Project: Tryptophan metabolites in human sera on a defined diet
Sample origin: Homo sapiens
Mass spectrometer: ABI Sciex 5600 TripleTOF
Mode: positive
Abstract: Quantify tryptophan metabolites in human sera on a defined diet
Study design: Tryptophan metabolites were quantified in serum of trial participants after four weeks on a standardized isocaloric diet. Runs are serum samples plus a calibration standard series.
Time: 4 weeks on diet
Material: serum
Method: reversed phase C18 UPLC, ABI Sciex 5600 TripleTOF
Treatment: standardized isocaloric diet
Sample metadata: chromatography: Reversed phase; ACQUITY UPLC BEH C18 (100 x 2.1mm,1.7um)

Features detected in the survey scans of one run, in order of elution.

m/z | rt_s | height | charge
165.106 | 308 | 1.8e2 | -
300.175 | 308 | 1.7e2 | -
229.170 | 308 | 1.3e2 | -
239.261 | 308 | 1.2e2 | -
235.194 | 308 | 1.2e2 | -
163.126 | 308 | 1.1e2 | -
191.126 | 308 | 8.2e1 | -
163.090 | 308 | 7.6e1 | -
194.094 | 311 | 5.1e2 | -
188.077 | 311 | 6.9e1 | -
163.955 | 311 | 3.3e1 | -
133.098 | 315 | 2.8e2 | -
190.068 | 315 | 1.3e2 | -
119.096 | 315 | 8.5e1 | -
183.119 | 318 | 5.2e2 | -
351.339 | 318 | 2.9e2 | -
128.981 | 318 | 2.8e2 | -
179.126 | 318 | 2.4e2 | -
465.501 | 318 | 2.2e2 | -
110.069 | 318 | 2.1e2 | -
143.096 | 318 | 1.9e2 | -
369.391 | 318 | 1.7e2 | -
355.149 | 318 | 1.7e2 | -
101.973 | 318 | 1.6e2 | -
141.079 | 318 | 1.6e2 | -
125.109 | 318 | 1.1e2 | -
102.020 | 318 | 1.0e2 | -
129.981 | 318 | 8.4e1 | -
144.079 | 318 | 8.0e1 | -
124.050 | 318 | 7.4e1 | -
130.098 | 318 | 7.1e1 | -
194.134 | 320 | 3.0e2 | -
55.011 | 320 | 2.5e2 | -
160.110 | 320 | 7.4e1 | -
116.984 | 320 | 6.9e1 | -
82.019 | 320 | 5.3e1 | -
225.135 | 322 | 2.5e2 | -
167.932 | 322 | 1.8e2 | -
110.970 | 322 | 1.8e2 | -
220.203 | 322 | 1.5e2 | -
61.011 | 322 | 1.5e2 | -
84.050 | 322 | 1.4e2 | -
161.079 | 322 | 1.2e2 | -
355.108 | 322 | 1.1e2 | -
158.132 | 322 | 6.2e1 | -
151.089 | 324 | 9.3e2 | -
105.078 | 324 | 4.8e2 | -
81.075 | 324 | 4.7e2 | -
79.060 | 324 | 3.5e2 | -
145.063 | 324 | 2.8e2 | -
114.100 | 324 | 1.9e2 | -
77.043 | 324 | 1.3e2 | -
86.104 | 324 | 7.6e1 | -
219.136 | 327 | 1.9e2 | -
213.132 | 329 | 2.5e2 | -
141.001 | 329 | 1.0e2 | -
235.119 | 329 | 9.4e1 | -
241.279 | 331 | 3.7e2 | -
341.132 | 331 | 2.9e2 | -
184.119 | 331 | 1.7e2 | -
195.120 | 331 | 1.5e2 | -
156.119 | 331 | 1.2e2 | -
172.114 | 331 | 1.2e2 | -
68.998 | 331 | 1.1e2 | -
111.053 | 331 | 9.4e1 | -
107.094 | 334 | 8.8e2 | -
234.119 | 334 | 5.8e2 | -
303.174 | 334 | 3.5e2 | -
209.140 | 334 | 2.0e2 | -
371.357 | 334 | 9.9e1 | -
143.120 | 334 | 6.4e1 | -
87.050 | 334 | 4.0e1 | -
371.270 | 338 | 4.3e2 | -
327.237 | 338 | 2.9e2 | -
395.377 | 338 | 9.8e1 | -
239.114 | 340 | 2.2e2 | -
181.105 | 340 | 1.5e2 | -
384.346 | 340 | 9.7e1 | -
265.133 | 340 | 9.5e1 | -
153.069 | 340 | 7.9e1 | -
116.984 | 340 | 7.4e1 | -
200.093 | 340 | 7.2e1 | -
171.013 | 340 | 4.8e1 | -
267.150 | 343 | 1.5e2 | -
271.145 | 345 | 8.9e2 | -
234.119 | 345 | 8.8e2 | -
231.147 | 345 | 8.7e2 | -
381.324 | 345 | 9.1e1 | -
253.207 | 345 | 7.1e1 | -
139.124 | 347 | 2.9e2 | -
259.179 | 347 | 1.7e2 | -
371.143 | 347 | 1.6e2 | -
221.173 | 347 | 1.5e2 | -
270.307 | 347 | 1.1e2 | -
174.128 | 347 | 9.5e1 | -
273.197 | 347 | 8.5e1 | -
243.913 | 347 | 7.2e1 | -
198.095 | 347 | 6.5e1 | -
206.110 | 347 | 6.3e1 | -
141.079 | 347 | 6.3e1 | -
178.140 | 347 | 6.1e1 | -
196.121 | 347 | 4.4e1 | -
181.142 | 350 | 7.6e1 | -
135.957 | 350 | 7.2e1 | -
90.953 | 350 | 6.7e1 | -
216.146 | 350 | 6.2e1 | -
237.137 | 350 | 4.9e1 | -
151.090 | 352 | 6.5e2 | -
181.102 | 352 | 2.1e2 | -
311.242 | 354 | 5.2e2 | -
356.305 | 354 | 2.2e2 | -
223.118 | 354 | 7.1e1 | -
135.055 | 354 | 6.6e1 | -
239.262 | 354 | 6.1e1 | -
172.996 | 357 | 2.8e2 | -
392.334 | 357 | 1.9e2 | -
185.134 | 357 | 1.8e2 | -
229.166 | 357 | 1.4e2 | -
223.155 | 357 | 1.4e2 | -
158.018 | 357 | 1.2e2 | -
115.950 | 357 | 9.9e1 | -
303.916 | 357 | 9.2e1 | -
138.067 | 357 | 6.2e1 | -
101.947 | 357 | 5.9e1 | -
83.056 | 357 | 4.8e1 | -
391.328 | 359 | 3.0e2 | -
243.148 | 359 | 2.3e2 | -
283.145 | 359 | 1.9e2 | -
139.052 | 359 | 7.6e1 | -
113.044 | 359 | 6.8e1 | -
103.964 | 359 | 6.7e1 | -
127.124 | 363 | 4.8e2 | -
95.093 | 363 | 4.0e2 | -
91.061 | 363 | 4.0e2 | -
111.090 | 363 | 3.6e2 | -
81.075 | 363 | 2.8e2 | -
93.077 | 363 | 1.9e2 | -
83.091 | 363 | 1.8e2 | -
107.093 | 363 | 1.4e2 | -
113.115 | 363 | 1.3e2 | -
94.072 | 363 | 9.4e1 | -
245.158 | 363 | 5.5e1 | -
225.981 | 363 | 4.7e1 | -
119.096 | 366 | 8.7e2 | -
145.943 | 366 | 8.2e2 | -
255.147 | 366 | 8.1e2 | -
169.101 | 366 | 5.5e2 | -
179.126 | 366 | 5.4e2 | -
191.126 | 366 | 5.1e2 | -
205.107 | 366 | 4.6e2 | -
234.006 | 366 | 4.3e2 | -
120.090 | 366 | 4.2e2 | -
166.101 | 366 | 4.0e2 | -
151.127 | 366 | 3.9e2 | -
236.964 | 366 | 3.8e2 | -
318.076 | 366 | 3.7e2 | -
187.081 | 366 | 3.7e2 | -
99.977 | 366 | 3.3e2 | -
225.068 | 366 | 3.3e2 | -
327.113 | 366 | 2.9e2 | -
258.910 | 366 | 2.8e2 | -
142.979 | 366 | 2.7e2 | -
153.141 | 366 | 2.4e2 | -
133.113 | 366 | 2.4e2 | -
117.969 | 366 | 2.4e2 | -
145.063 | 366 | 2.4e2 | -
157.982 | 366 | 2.3e2 | -
108.092 | 366 | 2.3e2 | -
73.950 | 366 | 2.1e2 | -
141.002 | 366 | 2.1e2 | -
261.154 | 366 | 2.0e2 | -
131.978 | 366 | 2.0e2 | -
257.203 | 366 | 2.0e2 | -
160.113 | 366 | 1.9e2 | -
158.099 | 366 | 1.6e2 | -
104.017 | 366 | 1.5e2 | -
109.075 | 366 | 1.4e2 | -
132.114 | 366 | 1.3e2 | -
68.999 | 366 | 1.2e2 | -
271.292 | 366 | 1.2e2 | -
237.196 | 366 | 1.1e2 | -
175.994 | 366 | 9.8e1 | -
85.000 | 366 | 9.1e1 | -
256.291 | 366 | 7.9e1 | -
245.920 | 368 | 6.8e1 | -
186.240 | 370 | 7.9e2 | -
125.071 | 370 | 5.7e2 | -
135.129 | 370 | 5.1e1 | -
177.073 | 373 | 7.0e1 | -
269.166 | 373 | 6.1e1 | -
139.088 | 375 | 4.2e2 | -
125.106 | 375 | 4.0e2 | -
186.132 | 375 | 2.7e2 | -
218.046 | 375 | 2.6e2 | -
97.108 | 375 | 1.1e2 | -
116.984 | 375 | 7.3e1 | -
98.067 | 375 | 4.7e1 | -
355.274 | 377 | 3.4e2 | -
415.298 | 377 | 3.1e2 | -
372.301 | 377 | 2.8e2 | -
